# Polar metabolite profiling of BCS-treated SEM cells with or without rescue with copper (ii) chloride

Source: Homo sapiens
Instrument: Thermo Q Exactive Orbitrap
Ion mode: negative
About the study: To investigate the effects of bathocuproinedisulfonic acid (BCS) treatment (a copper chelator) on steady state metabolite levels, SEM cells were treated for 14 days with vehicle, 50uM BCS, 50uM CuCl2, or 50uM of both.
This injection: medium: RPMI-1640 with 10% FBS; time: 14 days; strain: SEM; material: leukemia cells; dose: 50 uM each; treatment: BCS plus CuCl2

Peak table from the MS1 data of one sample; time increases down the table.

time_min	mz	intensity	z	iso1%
8.90	364.057	4.8e5	-	-
8.90	335.061	3.8e5	-	-
8.90	219.071	1.9e5	-	-
8.90	397.079	1.7e5	-	-
8.90	249.150	1.4e5	-	-
8.90	146.025	1.2e5	-	-
8.90	120.999	1.2e5	-	-
8.90	74.991	1.2e5	-	-
8.92	381.111	5.0e5	-	-
8.93	433.080	1.6e6	1	16
8.93	241.035	3.9e5	1	13
8.93	423.078	3.7e5	1	11
8.93	432.084	3.6e5	-	-
8.93	136.040	3.0e5	-	-
8.93	440.152	2.8e5	-	-
8.93	165.096	2.7e5	-	-
8.93	290.055	1.8e5	-	-
8.93	157.051	1.7e5	-	-
8.93	130.999	1.6e5	-	-
8.93	169.051	1.4e5	-	-
8.93	417.987	1.4e5	-	-
8.93	333.084	1.3e5	-	-
8.93	295.047	1.3e5	-	-
8.93	179.035	1.3e5	-	-
8.93	421.062	1.2e5	-	-
8.93	127.076	1.1e5	-	-
8.95	451.073	8.7e5	1	19
8.95	664.120	7.6e5	1	27
8.95	197.046	1.9e5	-	-
8.95	331.555	1.5e5	-	-
8.95	207.023	1.1e5	-	-
8.95	112.985	1.1e5	-	-
8.97	393.067	1.6e5	1	33
8.98	101.024	1.4e6	-	-
8.98	467.085	3.4e5	1	18
8.98	153.019	3.4e5	-	-
8.98	343.067	3.3e5	1	12
8.98	294.055	2.7e5	-	-
8.98	395.083	2.6e5	-	-
8.98	371.047	2.0e5	-	-
8.98	213.041	1.8e5	-	-
8.98	384.060	1.4e5	-	-
8.98	365.002	1.1e5	-	-
9.00	297.883	6.5e5	1	9
9.00	401.052	1.1e5	-	-
9.00	217.035	1.5e6	1	8
9.00	249.022	6.4e5	-	-
9.00	123.009	2.0e5	-	-
9.00	499.051	1.9e5	1	18
9.00	79.957	1.9e5	-	-
9.00	343.042	1.7e5	-	-
9.00	394.938	1.6e5	-	-
9.00	132.868	1.6e5	-	-
9.00	377.053	1.3e5	-	-
9.00	164.000	1.2e5	-	-
9.00	418.001	1.2e5	-	-
9.00	389.053	1.2e5	-	-
9.02	261.061	4.6e5	-	-
9.03	271.004	1.2e6	1	5
9.03	168.043	8.1e5	-	-
9.03	416.101	4.1e5	-	-
9.03	125.007	2.1e5	-	-
9.03	219.051	1.7e5	-	-
9.03	397.025	1.6e5	-	-
9.03	135.945	1.5e5	-	-
9.03	286.978	1.3e5	-	-
9.03	521.031	1.3e5	-	-
9.05	321.081	8.4e5	1	11
9.05	215.020	3.7e5	-	-
9.05	230.986	2.1e5	-	-
9.05	135.971	1.6e5	-	-
9.05	180.989	1.4e5	-	-
9.05	343.052	1.4e5	-	-
9.05	177.019	1.3e5	-	-
9.05	72.993	1.2e5	-	-
9.05	354.992	1.1e5	-	-
9.05	155.035	1.1e5	-	-
9.05	293.033	1.1e5	-	-
9.07	475.003	1.5e5	1	14
9.08	133.014	1.4e6	-	-
9.08	456.086	3.3e5	1	19
9.08	519.979	2.3e5	-	-
9.08	108.996	2.1e5	-	-
9.08	347.992	1.5e5	-	-
9.08	424.970	1.3e5	-	-
9.08	173.082	1.2e5	-	-
9.08	295.987	1.1e5	-	-
9.10	335.095	1.5e5	-	-
9.10	253.036	1.1e5	-	-
9.10	349.078	7.5e5	1	17
9.10	335.042	6.3e5	1	9
9.10	292.059	4.5e5	-	-
9.10	305.032	3.7e5	-	-
9.10	345.084	2.5e5	-	-
9.10	319.067	2.5e5	-	-
9.10	313.057	2.5e5	-	-
9.10	243.071	2.2e5	-	-
9.10	369.004	2.2e5	-	-
9.10	327.057	2.0e5	-	-
9.10	351.037	1.9e5	-	-
9.10	309.083	1.8e5	-	-
9.10	277.037	1.7e5	-	-
9.10	358.024	1.4e5	-	-
9.10	124.988	1.3e5	-	-
9.10	355.052	1.2e5	-	-
9.10	311.041	1.2e5	-	-
9.13	323.043	2.5e5	-	-
9.13	266.999	1.9e5	-	-
9.13	171.066	1.8e5	-	-
9.13	207.051	1.8e5	-	-
9.13	151.025	1.2e5	-	-
9.13	183.018	1.2e5	-	-
9.15	313.113	8.2e5	-	-
9.15	346.056	8.2e5	-	-
9.15	242.067	1.8e6	-	-
9.15	346.992	1.0e6	-	-
9.15	187.025	7.2e5	-	-
9.15	371.063	4.5e5	-	-
9.15	289.068	3.3e5	-	-
9.15	307.031	2.9e5	1	31
9.15	146.059	2.8e5	-	-
9.15	345.996	2.4e5	-	-
9.15	109.041	1.8e5	-	-
9.15	333.092	1.6e5	-	-
9.15	125.036	1.4e5	-	-
9.15	217.083	1.4e5	-	-
9.15	427.091	1.3e5	-	-
9.15	495.079	1.3e5	-	-
9.15	319.028	1.3e5	-	-
9.17	245.078	2.0e5	-	-
9.18	253.057	8.1e5	1	11
9.18	193.035	4.5e5	-	-
9.18	200.057	2.6e5	-	-
9.18	185.082	2.0e5	-	-
9.18	339.057	1.7e5	-	-
9.18	830.157	1.4e5	-	-
9.18	83.014	1.2e5	-	-
9.20	273.025	1.4e6	-	-
9.20	186.004	6.2e5	-	-
9.20	171.030	5.0e5	-	-
9.20	505.013	4.1e5	1	31
9.20	173.046	3.4e5	-	-
9.20	201.041	3.3e5	-	-
9.20	497.095	3.2e5	1	26
9.20	808.176	2.0e5	-	-
9.20	314.965	1.9e5	-	-
9.20	152.035	1.7e5	-	-
9.20	394.938	1.5e5	-	-
9.20	236.988	1.3e5	-	-
9.20	183.030	1.3e5	-	-
9.20	163.062	1.2e5	-	-
9.22	427.036	3.7e5	-	-
9.22	540.053	1.4e6	1	17
9.22	218.067	1.3e6	-	-
9.22	243.015	1.2e6	1	9
9.22	289.056	4.9e5	1	18
9.22	379.089	3.5e5	-	-
9.22	383.064	2.3e5	-	-
9.22	367.069	1.8e5	-	-
9.22	265.035	1.4e5	-	-
9.22	73.570	1.3e5	-	-
9.25	299.098	3.8e5	1	7
9.25	317.051	2.0e5	-	-
9.25	435.107	1.5e5	-	-
9.25	183.103	1.2e5	-	-
9.27	271.987	1.4e5	-	-
9.27	251.041	6.3e5	1	11
9.27	114.020	5.1e5	-	-
9.27	373.078	2.3e5	-	-
9.27	295.067	2.3e5	-	-
9.27	425.073	1.3e5	-	-
9.27	341.109	1.1e5	-	-
9.29	291.072	1.5e5	-	-
9.30	113.036	1.2e6	-	-
9.30	233.971	6.6e5	-	-
9.30	185.009	2.5e5	-	-
9.30	453.101	2.2e5	1	23
9.30	229.047	2.1e5	-	-
9.30	203.020	1.6e5	-	-
9.32	257.030	1.6e6	-	-
9.32	333.084	2.3e5	-	-
9.32	563.950	1.7e5	1	29
9.32	153.028	4.3e5	-	-
9.32	375.057	1.7e5	-	-
9.35	285.082	4.1e5	-	-
9.35	178.036	1.9e5	-	-
9.35	467.067	1.4e5	-	-
9.37	161.046	2.1e6	1	6
9.37	195.030	2.8e5	-	-
9.37	258.034	1.9e5	-	-
9.37	278.060	1.8e5	-	-
9.37	322.058	1.2e5	-	-
9.37	213.186	1.2e5	-	-
9.39	345.058	2.3e5	-	-
9.40	219.051	3.4e5	-	-
9.40	154.947	2.0e5	-	-
9.40	343.031	1.7e5	1	10
9.40	198.954	1.5e5	-	-
9.40	92.022	1.1e5	-	-
9.42	169.014	3.7e5	-	-
9.42	387.058	2.5e5	-	-
9.42	155.035	1.9e5	-	-
9.42	258.921	1.2e5	-	-
9.42	123.045	1.2e5	-	-
9.42	99.045	1.1e5	-	-
9.42	297.083	1.1e5	-	-
9.44	300.082	1.2e5	-	-
9.45	115.076	9.4e5	-	-
9.45	231.062	5.4e5	-	-
9.45	239.020	1.9e5	-	-
9.45	170.046	1.2e5	-	-
9.47	390.982	1.2e5	-	-
9.47	185.969	2.0e5	-	-
9.47	403.942	1.3e5	-	-
9.47	381.048	1.3e5	-	-
9.47	241.011	1.2e5	-	-
9.47	184.979	1.2e5	-	-
9.47	562.057	1.1e5	1	19
9.49	460.960	7.0e5	1	15
9.49	344.977	4.7e5	1	9
9.49	625.952	4.0e5	1	30
9.49	422.003	1.3e5	-	-
9.50	211.025	7.5e5	-	-
9.50	149.024	7.5e5	-	-
9.50	333.047	5.7e5	1	21
9.50	169.026	4.7e5	-	-
9.50	259.057	4.0e5	-	-
9.50	185.987	3.9e5	-	-
9.50	363.038	3.6e5	-	-
9.50	175.025	3.5e5	-	-
9.50	159.041	3.3e5	-	-
9.50	248.973	2.9e5	-	-
9.50	301.056	2.7e5	-	-
9.50	302.100	2.4e5	-	-
9.50	266.999	2.4e5	-	-
9.50	233.030	2.3e5	-	-
9.50	339.960	2.3e5	-	-
9.50	337.042	2.2e5	-	-
9.50	166.015	2.1e5	-	-
9.50	294.994	1.6e5	-	-
9.50	269.030	1.4e5	-	-
9.50	281.052	1.4e5	-	-
9.50	139.004	1.4e5	-	-
9.50	423.081	1.1e5	-	-
9.50	333.027	1.1e5	-	-
9.52	399.012	2.0e5	-	-
9.52	395.008	1.2e5	-	-
9.52	243.062	5.4e5	-	-
9.52	396.970	4.2e5	-	-
9.52	250.020	3.3e5	1	29
9.52	372.971	3.3e5	-	-
9.52	292.068	3.2e5	-	-
9.52	213.982	3.2e5	-	-
9.52	682.133	2.8e5	1	41
9.52	122.025	1.9e5	-	-
9.52	249.062	1.7e5	-	-
9.52	453.089	1.7e5	1	16
9.52	359.044	1.7e5	-	-
9.52	116.035	1.2e5	-	-
9.55	277.057	1.4e6	-	-
9.55	265.056	5.9e5	1	13
9.55	535.026	5.0e5	1	18
9.55	331.055	4.3e5	1	33
9.55	265.083	4.0e5	-	-
9.55	272.089	3.9e5	-	-
9.55	232.046	3.6e5	-	-
9.55	327.997	3.2e5	-	-
9.55	227.067	2.9e5	-	-
9.55	345.083	2.3e5	-	-
9.55	405.067	2.2e5	-	-
9.55	321.047	2.2e5	-	-
9.55	321.096	2.2e5	-	-
9.55	353.037	2.1e5	-	-
9.55	359.062	1.9e5	-	-
9.55	229.959	1.9e5	-	-
9.55	202.072	1.9e5	-	-
9.55	394.992	1.8e5	-	-
9.55	231.972	1.6e5	-	-
9.55	274.029	1.6e5	-	-
9.55	218.067	1.6e5	-	-
9.55	279.036	1.5e5	-	-
9.55	377.030	1.3e5	-	-
9.55	245.971	1.2e5	-	-
9.55	425.095	1.2e5	-	-
9.55	343.993	1.2e5	-	-
9.55	333.068	1.2e5	-	-
9.55	241.145	1.1e5	-	-
9.55	365.994	1.1e5	-	-
9.55	320.081	1.1e5	-	-
9.55	297.026	1.1e5	-	-
9.57	396.998	1.6e5	-	-
9.57	226.036	1.5e5	-	-
9.57	168.028	2.1e6	-	-
9.57	121.029	1.5e6	-	-
9.57	409.099	1.2e6	-	-
9.57	104.035	9.4e5	-	-
9.57	255.015	8.7e5	-	-
9.57	74.025	8.0e5	-	-
9.57	229.035	7.3e5	1	12
9.57	323.041	6.3e5	-	-
9.57	212.057	5.8e5	-	-
9.57	228.051	5.7e5	-	-
9.57	305.052	5.6e5	-	-
9.57	177.041	4.5e5	-	-
9.57	377.073	3.9e5	1	22
9.57	287.041	3.9e5	-	-
9.57	341.052	3.9e5	1	22
9.57	108.042	3.9e5	-	-
9.57	349.019	3.7e5	-	-
9.57	167.035	3.2e5	-	-
9.57	347.062	3.2e5	-	-
9.57	241.036	2.9e5	-	-
9.57	383.084	2.9e5	-	-
9.57	289.068	2.7e5	-	-
9.57	389.073	2.7e5	1	25
9.57	263.041	2.5e5	-	-
9.57	309.018	2.1e5	-	-
9.57	262.057	2.0e5	-	-
9.57	142.015	1.9e5	-	-
9.57	157.014	1.9e5	-	-
9.57	186.026	1.9e5	-	-
9.57	357.134	1.9e5	-	-
9.57	151.056	1.8e5	-	-
9.57	299.041	1.7e5	-	-
9.57	207.051	1.7e5	-	-
9.57	370.050	1.7e5	-	-
9.57	416.947	1.5e5	-	-
9.57	531.976	1.5e5	1	22
9.57	461.095	1.5e5	-	-
9.57	401.073	1.5e5	-	-
9.57	144.067	1.5e5	-	-
9.57	419.094	1.4e5	-	-
9.57	274.057	1.4e5	-	-
9.57	285.025	1.4e5	-	-
9.57	77.028	1.1e5	-	-
9.57	231.015	1.1e5	-	-
9.57	130.999	1.0e5	-	-
9.59	246.062	9.3e5	1	12
9.59	293.051	9.1e5	1	12
9.59	319.079	3.3e5	-	-
9.59	309.046	2.2e5	-	-
9.59	271.046	1.9e5	-	-
9.59	256.046	1.4e5	-	-
9.60	290.052	1.7e6	1	14
9.60	147.043	7.2e5	-	-
9.60	134.049	4.4e5	-	-
9.60	272.041	4.2e5	-	-
9.60	221.030	4.1e5	-	-
9.60	332.076	3.6e5	-	-
9.60	291.036	3.2e5	-	-
9.60	361.078	2.7e5	1	10
9.60	205.035	2.4e5	-	-
9.60	189.041	2.4e5	-	-
9.60	245.078	2.4e5	-	-
9.60	365.073	2.3e5	1	10
9.60	327.036	2.3e5	-	-
9.60	407.084	2.2e5	-	-
9.60	498.147	2.2e5	-	-
9.60	293.099	2.0e5	-	-
9.60	185.046	1.9e5	-	-
9.60	326.073	1.9e5	-	-
9.60	232.083	1.9e5	-	-
9.60	357.047	1.8e5	-	-
9.60	367.089	1.6e5	-	-
9.60	435.078	1.5e5	-	-
9.60	179.020	1.4e5	-	-
9.60	419.084	1.4e5	-	-
9.60	320.011	1.3e5	-	-
9.60	363.057	1.2e5	-	-
9.60	373.042	1.2e5	-	-
9.60	129.032	1.1e5	-	-
9.60	185.118	1.1e5	-	-
9.60	220.147	1.1e5	-	-
9.62	369.047	7.0e5	-	-
9.62	146.000	6.0e5	-	-
9.62	146.054	4.7e5	-	-
9.62	334.076	4.4e5	1	26
9.62	235.046	4.0e5	-	-
9.62	307.031	2.8e5	-	-
9.62	184.002	2.2e5	-	-
9.62	230.078	2.0e5	-	-
9.62	130.039	1.9e5	-	-
9.62	397.115	1.8e5	-	-
9.62	303.035	1.7e5	-	-
9.62	334.059	1.6e5	-	-
9.62	146.906	1.6e5	-	-
9.62	184.062	1.6e5	-	-
9.62	144.007	1.5e5	-	-
9.62	145.193	1.5e5	-	-
9.62	273.061	1.5e5	-	-
9.62	232.925	1.4e5	-	-
9.62	476.165	1.4e5	-	-
9.62	276.073	1.2e5	-	-
9.62	372.066	1.2e5	-	-
9.62	520.130	1.1e5	-	-
9.65	329.112	1.7e6	1	11
9.65	227.020	3.4e5	-	-
9.65	248.049	2.7e5	-	-
9.65	161.029	2.6e5	-	-
9.65	681.217	2.2e5	1	29
